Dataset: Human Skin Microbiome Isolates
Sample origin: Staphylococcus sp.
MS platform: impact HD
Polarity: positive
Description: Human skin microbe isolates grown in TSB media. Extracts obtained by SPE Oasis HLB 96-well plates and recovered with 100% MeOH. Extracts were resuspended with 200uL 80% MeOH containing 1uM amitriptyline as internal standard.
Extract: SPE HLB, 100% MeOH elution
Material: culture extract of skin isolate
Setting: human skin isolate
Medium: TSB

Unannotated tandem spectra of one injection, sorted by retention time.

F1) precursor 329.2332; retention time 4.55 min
67.019 / 0.05
71.051 / 0.04
73.989 / 0.14
81.037 / 0.10
83.053 / 0.06
87.023 / 0.41
88.008 / 0.12
95.055 / 0.19
97.070 / 0.07
97.994 / 0.05
98.977 / 0.09
109.073 / 0.20
116.006 / 0.22
123.090 / 0.11
133.035 / 1.00
134.038 / 0.04
179.157 / 0.06
197.170 / 0.06
214.199 / 0.81
215.201 / 0.11
312.205 / 0.08

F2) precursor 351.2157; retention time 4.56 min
129.074 / 0.05
130.976 / 0.10
137.990 / 0.26
155.019 / 1.00
156.021 / 0.10
177.067 / 0.06
202.089 / 0.04
324.194 / 0.08
334.187 / 0.19
335.188 / 0.05
341.200 / 0.08
342.207 / 0.07
349.228 / 0.05
351.215 / 0.74

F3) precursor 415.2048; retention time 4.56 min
91.022 / 0.04
107.056 / 0.10
117.042 / 0.03
119.058 / 1.00
120.061 / 0.12
135.055 / 0.14

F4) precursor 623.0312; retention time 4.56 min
287.935 / 0.05
289.930 / 0.06
290.914 / 0.04
291.926 / 0.04
331.944 / 0.11
333.939 / 0.05
351.950 / 0.09
353.947 / 0.05
393.963 / 0.22
413.970 / 0.14
415.966 / 0.12
455.983 / 0.19
457.978 / 0.05
475.990 / 0.20
477.984 / 0.38
478.982 / 0.05
540.004 / 1.00
541.005 / 0.10
558.015 / 0.33
623.031 / 1.00

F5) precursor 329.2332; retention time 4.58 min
69.993 / 0.05
71.049 / 0.04
73.989 / 0.14
81.037 / 0.09
83.052 / 0.05
85.069 / 0.04
87.023 / 0.34
88.007 / 0.20
95.054 / 0.15
97.070 / 0.07
98.978 / 0.08
109.072 / 0.19
116.006 / 0.25
123.089 / 0.14
133.035 / 1.00
134.038 / 0.05
137.109 / 0.03
179.158 / 0.05
197.171 / 0.05
214.199 / 0.68
215.202 / 0.09
312.205 / 0.08

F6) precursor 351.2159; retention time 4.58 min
130.974 / 0.13
137.991 / 0.15
155.019 / 1.00
156.021 / 0.06
167.000 / 0.05
177.068 / 0.24
207.078 / 0.09
223.031 / 0.09
323.184 / 0.05
334.189 / 0.16
341.200 / 0.05
349.222 / 0.05
351.214 / 0.48

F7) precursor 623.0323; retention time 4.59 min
289.930 / 0.05
291.926 / 0.05
331.944 / 0.11
351.950 / 0.08
393.963 / 0.19
413.971 / 0.13
415.967 / 0.13
455.983 / 0.16
457.977 / 0.06
475.989 / 0.18
477.985 / 0.38
478.984 / 0.04
540.003 / 0.93
541.007 / 0.10
558.016 / 0.31
623.031 / 1.00

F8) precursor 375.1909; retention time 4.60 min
154.992 / 0.05
179.032 / 0.08
195.064 / 0.04
211.060 / 0.19
287.097 / 0.03
302.122 / 0.08
319.125 / 0.12
343.163 / 0.67
344.166 / 0.18
345.164 / 0.04
358.187 / 0.98
359.190 / 0.27
360.188 / 0.07
375.190 / 1.00

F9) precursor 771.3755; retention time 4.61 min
397.174 / 1.00
398.178 / 0.27
399.172 / 0.07
415.185 / 0.24
416.188 / 0.06

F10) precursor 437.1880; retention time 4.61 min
397.174 / 1.00
398.177 / 0.25
399.175 / 0.04
415.184 / 0.21
416.189 / 0.06
437.187 / 0.18

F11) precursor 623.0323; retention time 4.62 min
289.930 / 0.06
290.915 / 0.05
331.945 / 0.12
351.950 / 0.08
353.946 / 0.04
393.964 / 0.21
413.970 / 0.13
415.966 / 0.14
455.984 / 0.18
457.979 / 0.05
475.990 / 0.19
477.984 / 0.36
540.004 / 1.00
541.007 / 0.11
558.015 / 0.32
623.031 / 0.98

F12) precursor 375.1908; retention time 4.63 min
154.992 / 0.06
179.031 / 0.08
195.064 / 0.04
211.060 / 0.20
212.064 / 0.03
287.098 / 0.03
302.122 / 0.07
319.125 / 0.11
343.164 / 0.66
344.167 / 0.16
345.163 / 0.03
358.187 / 0.96
359.191 / 0.26
360.188 / 0.07
375.191 / 1.00

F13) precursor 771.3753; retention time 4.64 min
397.174 / 1.00
398.176 / 0.25
399.174 / 0.05
415.184 / 0.19
416.190 / 0.05

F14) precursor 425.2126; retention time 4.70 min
82.948 / 0.12
100.962 / 0.07
112.963 / 0.10
118.974 / 0.06
125.966 / 0.08
130.975 / 1.00
148.989 / 0.55
166.999 / 0.23
167.039 / 0.11
185.050 / 0.25
213.047 / 0.12
248.107 / 0.09
266.114 / 0.72
267.118 / 0.19
280.131 / 0.21
281.136 / 0.08
294.107 / 0.06
297.162 / 0.06
317.984 / 0.06
331.942 / 0.10
351.955 / 0.08
393.959 / 0.13

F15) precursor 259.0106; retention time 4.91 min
100.960 / 0.06
112.963 / 0.04
130.975 / 1.00
136.050 / 0.06
148.987 / 0.64
166.955 / 0.07
167.002 / 0.29
183.035 / 0.05
197.111 / 0.04
223.030 / 0.06

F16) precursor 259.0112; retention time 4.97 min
74.941 / 0.05
98.944 / 0.05
112.963 / 0.13
120.051 / 0.04
130.975 / 1.00
148.987 / 0.65
166.956 / 0.12
167.001 / 0.19
217.058 / 0.05
223.027 / 0.06

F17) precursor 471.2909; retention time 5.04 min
130.974 / 0.09
136.049 / 0.09
140.042 / 0.04
143.093 / 0.03
148.988 / 0.05
166.956 / 0.03
171.042 / 0.03
184.972 / 0.03
223.031 / 0.07
269.235 / 0.04
358.203 / 1.00
359.207 / 0.18
469.199 / 0.06
471.291 / 0.17

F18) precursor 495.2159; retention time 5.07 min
105.003 / 0.58
106.008 / 0.04
148.985 / 0.03
154.989 / 0.03
171.041 / 0.03
196.070 / 0.02
211.061 / 0.19
283.262 / 0.02
299.152 / 0.02
345.179 / 0.02
373.174 / 0.05
374.179 / 0.03
419.184 / 0.02
437.184 / 0.03
439.151 / 0.11
440.151 / 0.04
441.156 / 0.02
478.214 / 0.08
479.215 / 0.04
493.247 / 0.02
493.279 / 0.03
495.216 / 1.00

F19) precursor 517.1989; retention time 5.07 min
130.022 / 0.02
148.986 / 0.02
184.052 / 0.08
514.353 / 0.03
515.299 / 0.02
515.362 / 0.10
517.199 / 1.00

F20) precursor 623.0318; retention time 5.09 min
125.965 / 0.05
287.936 / 0.04
289.930 / 0.07
290.915 / 0.05
291.927 / 0.05
311.937 / 0.04
331.944 / 0.13
333.940 / 0.04
351.951 / 0.09
353.945 / 0.06
373.955 / 0.04
393.963 / 0.24
413.971 / 0.13
415.967 / 0.13
455.982 / 0.21
457.979 / 0.06
475.989 / 0.23
477.986 / 0.38
540.004 / 0.97
541.007 / 0.11
558.015 / 0.31
623.032 / 1.00

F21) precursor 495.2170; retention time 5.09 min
105.004 / 0.61
106.007 / 0.04
154.991 / 0.03
195.066 / 0.04
211.061 / 0.15
212.067 / 0.02
318.116 / 0.02
373.176 / 0.06
374.186 / 0.02
439.149 / 0.17
440.154 / 0.04
478.211 / 0.07
479.218 / 0.03
493.277 / 0.02
495.217 / 1.00

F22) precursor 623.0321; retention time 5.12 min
125.965 / 0.04
269.922 / 0.05
287.934 / 0.04
289.930 / 0.08
290.914 / 0.04
331.943 / 0.12
351.951 / 0.08
353.946 / 0.04
393.963 / 0.23
395.960 / 0.05
413.971 / 0.14
415.965 / 0.15
455.983 / 0.20
457.979 / 0.06
475.990 / 0.24
477.985 / 0.37
478.982 / 0.04
540.004 / 1.00
541.008 / 0.09
558.015 / 0.33
623.032 / 0.90

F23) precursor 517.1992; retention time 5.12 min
120.052 / 0.02
130.977 / 0.03
184.055 / 0.03
514.360 / 0.02
515.317 / 0.02
515.365 / 0.10
517.199 / 1.00

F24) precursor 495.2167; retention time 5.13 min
105.004 / 0.64
106.007 / 0.05
154.994 / 0.05
211.061 / 0.16
283.255 / 0.02
329.180 / 0.03
343.161 / 0.02
373.180 / 0.03
374.178 / 0.03
383.089 / 0.03
410.322 / 0.02
439.151 / 0.13
478.210 / 0.05
493.299 / 0.03
495.217 / 1.00

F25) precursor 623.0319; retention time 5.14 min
125.964 / 0.05
287.934 / 0.04
289.930 / 0.07
290.914 / 0.06
331.943 / 0.12
351.950 / 0.09
373.955 / 0.04
393.963 / 0.24
395.958 / 0.05
413.970 / 0.16
415.965 / 0.14
455.982 / 0.20
457.979 / 0.07
475.990 / 0.24
477.985 / 0.38
540.004 / 1.00
541.006 / 0.09
558.015 / 0.35
623.032 / 0.95

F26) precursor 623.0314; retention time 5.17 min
287.934 / 0.04
289.930 / 0.07
291.924 / 0.05
311.937 / 0.04
331.943 / 0.13
333.940 / 0.04
351.950 / 0.09
353.945 / 0.05
373.957 / 0.05
393.963 / 0.25
395.958 / 0.04
413.970 / 0.15
415.966 / 0.14
455.983 / 0.21
457.980 / 0.07
475.990 / 0.22
477.984 / 0.36
478.984 / 0.04
540.004 / 1.00
541.005 / 0.09
558.015 / 0.34
623.031 / 0.94

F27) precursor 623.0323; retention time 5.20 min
269.923 / 0.05
289.931 / 0.10
290.915 / 0.05
291.927 / 0.04
311.937 / 0.06
331.944 / 0.12
333.941 / 0.04
351.951 / 0.10
353.946 / 0.05
373.956 / 0.05
393.964 / 0.25
395.959 / 0.06
413.970 / 0.16
415.967 / 0.14
455.983 / 0.21
457.979 / 0.06
475.990 / 0.22
477.985 / 0.38
540.004 / 1.00
541.005 / 0.10
558.016 / 0.32
623.032 / 0.94

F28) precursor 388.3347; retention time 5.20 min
88.044 / 0.03
114.061 / 0.08
132.076 / 0.76
133.080 / 0.06
150.090 / 0.05
283.250 / 1.00
284.255 / 0.24
285.259 / 0.03
388.335 / 0.14

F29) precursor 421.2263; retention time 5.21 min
98.946 / 0.11
130.974 / 0.54
134.966 / 0.05
146.958 / 0.43
148.988 / 0.34
167.000 / 0.16
190.937 / 0.06
203.026 / 0.18
205.019 / 0.07
211.127 / 0.07
221.038 / 0.35
223.028 / 0.08
247.916 / 0.06
292.918 / 0.07
299.247 / 0.06
321.132 / 0.52
322.138 / 0.15
331.945 / 0.06
413.970 / 0.12
419.178 / 0.23
419.263 / 0.06
421.226 / 1.00

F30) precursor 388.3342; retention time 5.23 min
114.063 / 0.10
130.975 / 0.08
132.076 / 0.77
133.078 / 0.05
150.088 / 0.09
283.251 / 1.00
284.254 / 0.20
388.333 / 0.26

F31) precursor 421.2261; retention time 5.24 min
86.942 / 0.12
98.945 / 0.20
112.966 / 0.09
130.976 / 0.62
146.958 / 0.47
147.962 / 0.11
148.988 / 0.61
166.999 / 0.24
187.009 / 0.12
203.025 / 0.24
205.015 / 0.10
211.124 / 0.12
221.037 / 0.31
321.135 / 0.79
322.139 / 0.16
373.958 / 0.12
393.967 / 0.16
419.179 / 0.09
421.224 / 1.00

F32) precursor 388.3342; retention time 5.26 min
88.044 / 0.11
114.063 / 0.11
132.075 / 0.57
150.091 / 0.05
225.028 / 0.05
283.250 / 1.00
284.255 / 0.14
388.338 / 0.19

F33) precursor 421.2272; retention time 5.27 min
112.962 / 0.14
130.975 / 1.00
148.988 / 0.76
166.998 / 0.16
393.964 / 0.14
419.269 / 0.09

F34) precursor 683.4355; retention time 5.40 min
86.063 / 0.02
681.418 / 0.02
683.435 / 1.00

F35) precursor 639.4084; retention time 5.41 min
143.091 / 0.02
283.248 / 0.02
496.443 / 0.01
553.287 / 0.02
637.387 / 0.01
639.408 / 1.00

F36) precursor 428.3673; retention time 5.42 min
309.267 / 1.00
310.271 / 0.21
311.273 / 0.04
324.317 / 0.12
428.369 / 0.08

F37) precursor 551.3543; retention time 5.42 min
127.009 / 0.02
156.057 / 0.01
159.047 / 0.01
211.126 / 0.02
226.102 / 0.01
229.136 / 0.04
244.111 / 0.01
287.138 / 0.01
465.241 / 0.01
548.366 / 0.01
549.369 / 0.01
551.355 / 1.00

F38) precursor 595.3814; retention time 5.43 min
509.268 / 0.02
593.372 / 0.02
595.379 / 1.00

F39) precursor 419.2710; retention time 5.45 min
297.266 / 1.00
298.271 / 0.38
299.273 / 0.04
416.369 / 0.04
417.372 / 0.05
419.270 / 0.89

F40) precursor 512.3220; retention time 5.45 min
95.053 / 0.03
97.071 / 0.02
133.059 / 0.02
177.091 / 0.02
178.064 / 0.02
206.064 / 0.02
224.077 / 0.03
252.073 / 0.04
256.246 / 0.03
341.295 / 0.17
342.297 / 0.05
439.222 / 0.02
509.315 / 0.18
509.813 / 0.03
510.316 / 0.13
512.321 / 1.00

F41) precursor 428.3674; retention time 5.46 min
309.268 / 1.00
310.269 / 0.29
311.274 / 0.03
324.315 / 0.05
428.369 / 0.11

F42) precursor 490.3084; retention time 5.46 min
89.028 / 0.04
130.974 / 0.02
136.050 / 0.02
166.070 / 0.02
169.073 / 0.02
171.038 / 0.02
177.092 / 0.02
317.085 / 0.02
333.192 / 0.02
402.266 / 0.02
487.292 / 0.02
487.367 / 0.02
488.334 / 0.02
490.306 / 1.00

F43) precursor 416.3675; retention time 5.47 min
297.267 / 1.00
298.270 / 0.28
299.273 / 0.03
416.367 / 0.07

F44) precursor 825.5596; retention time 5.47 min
455.218 / 0.01
523.472 / 0.01
532.326 / 0.01
825.558 / 1.00

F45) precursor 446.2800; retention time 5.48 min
133.059 / 0.04
148.070 / 0.03
283.251 / 0.05
443.235 / 0.04
443.270 / 0.05
444.361 / 0.04
446.279 / 1.00

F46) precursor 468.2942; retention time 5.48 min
130.977 / 0.03
133.059 / 0.07
144.047 / 0.02
148.988 / 0.03
177.089 / 0.03
223.032 / 0.02
224.037 / 0.04
262.910 / 0.03
384.175 / 0.02
465.290 / 0.09
466.313 / 0.03
468.293 / 1.00

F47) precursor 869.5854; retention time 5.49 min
565.510 / 0.02
566.530 / 0.02
869.584 / 1.00

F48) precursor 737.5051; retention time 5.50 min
115.007 / 0.01
644.012 / 0.06
645.014 / 0.01
737.505 / 1.00

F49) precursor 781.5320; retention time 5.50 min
311.287 / 0.01
532.322 / 0.01
634.269 / 0.01
686.214 / 0.01
781.531 / 1.00

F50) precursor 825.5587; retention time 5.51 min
311.283 / 0.02
510.284 / 0.01
532.327 / 0.04
533.320 / 0.01
534.319 / 0.01
634.259 / 0.01
636.275 / 0.01
825.559 / 1.00

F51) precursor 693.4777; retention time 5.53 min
311.284 / 0.02
312.291 / 0.01
510.278 / 0.01
634.263 / 0.01
691.289 / 0.01
693.478 / 1.00

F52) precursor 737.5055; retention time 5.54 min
644.014 / 0.04
645.020 / 0.01
737.505 / 1.00

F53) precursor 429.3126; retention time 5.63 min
97.070 / 0.01
129.076 / 0.01
171.041 / 0.01
299.243 / 0.01
301.099 / 0.01
309.272 / 0.02
311.282 / 0.14
312.286 / 0.03
429.313 / 1.00

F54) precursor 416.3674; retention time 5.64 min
88.044 / 0.04
114.063 / 0.07
132.076 / 0.74
133.079 / 0.06
150.088 / 0.07
283.253 / 0.04
311.283 / 1.00
312.287 / 0.25
313.286 / 0.03
416.366 / 0.21

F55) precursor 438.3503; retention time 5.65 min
114.064 / 0.02
132.076 / 0.58
133.076 / 0.03
211.125 / 0.04
229.137 / 0.09
326.194 / 0.04
395.160 / 0.11
398.240 / 0.05
438.350 / 1.00

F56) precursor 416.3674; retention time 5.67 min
88.044 / 0.05
114.063 / 0.11
132.076 / 0.79
133.079 / 0.06
150.088 / 0.11
283.249 / 0.04
297.265 / 0.04
311.284 / 1.00
312.287 / 0.33
313.288 / 0.05
416.365 / 0.21

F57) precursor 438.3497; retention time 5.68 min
84.046 / 0.03
115.066 / 0.03
132.076 / 0.60
133.077 / 0.05
211.128 / 0.04
229.139 / 0.12
309.268 / 0.08
395.156 / 0.22
396.161 / 0.04
398.237 / 0.10
438.349 / 1.00

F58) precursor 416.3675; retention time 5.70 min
88.043 / 0.05
114.064 / 0.07
132.075 / 0.79
133.078 / 0.06
150.088 / 0.08
311.283 / 1.00
312.287 / 0.21
416.366 / 0.23

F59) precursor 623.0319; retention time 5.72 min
289.931 / 0.07
291.926 / 0.04
311.936 / 0.04
331.944 / 0.11
351.950 / 0.09
393.963 / 0.19
413.970 / 0.14
415.966 / 0.12
455.981 / 0.18
457.979 / 0.05
475.990 / 0.18
477.985 / 0.32
540.004 / 0.97
541.009 / 0.10
558.016 / 0.31
623.031 / 1.00

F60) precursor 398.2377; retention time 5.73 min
148.985 / 0.04
297.270 / 0.04
340.347 / 0.05
398.239 / 1.00

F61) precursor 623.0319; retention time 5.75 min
125.965 / 0.04
269.923 / 0.04
289.931 / 0.07
290.916 / 0.04
331.943 / 0.12
351.950 / 0.08
353.948 / 0.05
393.964 / 0.19
413.971 / 0.13
415.965 / 0.14
455.983 / 0.21
457.979 / 0.05
475.990 / 0.23
477.985 / 0.35
540.003 / 0.99
541.004 / 0.10
558.015 / 0.30
623.031 / 1.00

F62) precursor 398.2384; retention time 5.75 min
283.249 / 0.17
297.264 / 0.14
396.216 / 0.11
398.239 / 1.00

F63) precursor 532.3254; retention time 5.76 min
311.282 / 1.00
312.280 / 0.21
408.346 / 0.14
529.334 / 0.22
532.327 / 0.27
